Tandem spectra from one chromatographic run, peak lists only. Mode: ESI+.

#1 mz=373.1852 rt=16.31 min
INTENSE (above 25% of base peak): 109.100, 205.085, 313.180. MODERATE (5-25%): 67.054, 110.103, 187.070, 229.086, 243.102, 314.176. FAINT (below 5%): 81.070.

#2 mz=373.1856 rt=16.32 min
INTENSE (above 25% of base peak): 109.101, 205.086. MODERATE (5-25%): 67.053, 110.104, 313.177, 314.182. FAINT (below 5%): 206.089, 215.102, 217.087, 229.085.

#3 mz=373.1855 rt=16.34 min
INTENSE (above 25% of base peak): 109.101. MODERATE (5-25%): 67.054, 81.068, 110.103, 205.085, 229.089, 313.176, 314.180. FAINT (below 5%): 203.068, 206.087.

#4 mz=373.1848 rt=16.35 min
INTENSE (above 25% of base peak): 109.101, 205.085. MODERATE (5-25%): 67.053, 83.090, 110.103, 217.086, 229.084, 313.179. FAINT (below 5%): 175.089, 314.181.

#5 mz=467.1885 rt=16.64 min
INTENSE (above 25% of base peak): 195.029, 317.139. MODERATE (5-25%): 151.077, 196.029, 209.043, 261.067, 318.139, 345.093, 411.150, 467.187.

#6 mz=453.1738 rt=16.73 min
INTENSE (above 25% of base peak): 109.101, 195.027, 317.136, 331.078. MODERATE (5-25%): 81.070, 196.028, 237.069, 261.069, 318.140, 332.089.

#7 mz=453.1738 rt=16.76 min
INTENSE (above 25% of base peak): 109.101, 195.030, 317.141, 331.080. MODERATE (5-25%): 81.070, 135.119, 237.072, 249.074, 318.145, 332.091.

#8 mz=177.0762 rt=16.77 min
INTENSE (above 25% of base peak): 91.054, 116.063, 131.085, 144.058, 159.078. MODERATE (5-25%): 115.062, 129.070, 132.086, 141.071, 145.059.

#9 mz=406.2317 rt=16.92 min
INTENSE (above 25% of base peak): 163.073, 177.092, 231.138, 287.197. MODERATE (5-25%): 109.102, 157.064, 189.091, 191.107, 269.189, 288.199.

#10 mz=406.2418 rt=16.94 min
INTENSE (above 25% of base peak): 177.090, 231.138, 269.190, 287.201. MODERATE (5-25%): 163.073, 189.089, 205.126, 270.194, 288.203, 371.219.

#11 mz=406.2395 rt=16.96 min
INTENSE (above 25% of base peak): 163.074, 177.091, 231.135, 269.188, 287.200. MODERATE (5-25%): 205.117, 232.143, 233.115, 288.205, 371.218.

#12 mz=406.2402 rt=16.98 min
INTENSE (above 25% of base peak): 177.090, 231.135, 269.188, 287.199, 288.199. MODERATE (5-25%): 157.064, 163.074, 175.072, 189.091, 343.243.

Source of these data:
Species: Eremophila linearis
Instrument: micrOTOF-Q II
Phylogenetic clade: h
Material: leaf extract
Setting: eremean
Dataset: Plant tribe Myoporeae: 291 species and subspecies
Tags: Eremophila, Scrophulariaceae, Myoporeae, diterpenoid, serrulatane, viscidane
Accession: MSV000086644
